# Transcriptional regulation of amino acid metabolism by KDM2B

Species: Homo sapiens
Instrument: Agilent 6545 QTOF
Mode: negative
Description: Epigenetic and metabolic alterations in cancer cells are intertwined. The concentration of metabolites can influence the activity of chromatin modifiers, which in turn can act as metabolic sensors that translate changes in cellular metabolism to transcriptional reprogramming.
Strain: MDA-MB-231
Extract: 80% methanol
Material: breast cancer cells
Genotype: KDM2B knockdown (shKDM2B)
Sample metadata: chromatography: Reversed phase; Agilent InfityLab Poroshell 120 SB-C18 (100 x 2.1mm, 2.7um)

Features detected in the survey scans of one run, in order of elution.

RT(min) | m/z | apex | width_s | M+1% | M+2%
1.05 | 744.8600 | 1.5e5 | 3 | - | -
1.06 | 838.8522 | 4.3e5 | 3 | - | -
1.06 | 815.8557 | 4.3e5 | 3 | 50 | -
1.06 | 721.8625 | 3.7e5 | 3 | - | -
1.06 | 857.8399 | 3.6e5 | 3 | - | -
1.06 | 686.8956 | 3.6e5 | 3 | - | -
1.06 | 754.8845 | 3.3e5 | 3 | - | -
1.06 | 611.8936 | 2.7e5 | 3 | - | -
1.06 | 985.8227 | 2.7e5 | 3 | - | -
1.06 | 906.8404 | 2.6e5 | 3 | - | -
1.06 | 714.3762 | 2.5e5 | 3 | - | -
1.06 | 653.8768 | 2.5e5 | 3 | - | -
1.06 | 854.8284 | 2.2e5 | 3 | - | -
1.06 | 782.3625 | 2.2e5 | 3 | - | -
1.06 | 636.8899 | 2.0e5 | 3 | - | -
1.06 | 925.8266 | 1.9e5 | 3 | - | -
1.06 | 974.8270 | 1.8e5 | 3 | - | -
1.06 | 585.8881 | 1.5e5 | 3 | - | -
1.06 | 714.8431 | 1.5e5 | 6 | - | -
1.06 | 1042.8119 | 1.1e5 | 3 | - | -
1.07 | 917.8372 | 4.2e5 | 3 | - | -
1.07 | 883.8452 | 4.1e5 | 3 | 41 | -
1.07 | 823.8437 | 4.0e5 | 3 | - | -
1.07 | 687.8704 | 4.0e5 | 3 | - | -
1.07 | 849.8474 | 3.8e5 | 3 | - | -
1.07 | 759.8682 | 3.1e5 | 2 | - | -
1.07 | 959.8191 | 2.2e5 | 2 | - | -
1.07 | 835.8429 | 2.0e5 | 2 | - | -
1.07 | 850.3527 | 1.7e5 | 3 | - | -
1.07 | 722.3649 | 1.6e5 | 2 | - | -
1.07 | 903.8299 | 1.6e5 | 2 | - | -
1.07 | 705.8845 | 1.5e5 | 2 | - | -
1.07 | 880.8366 | 1.1e5 | 3 | - | -
1.07 | 692.3834 | 9.5e4 | 3 | - | -
1.07 | 878.8305 | 9.4e4 | 3 | - | -
1.07 | 892.8325 | 8.5e4 | 3 | - | -
1.08 | 727.8493 | 3.7e5 | 2 | - | -
1.08 | 693.8552 | 2.8e5 | 2 | - | -
1.08 | 402.8811 | 2.7e5 | 2 | - | -
1.08 | 897.8156 | 2.2e5 | 2 | - | -
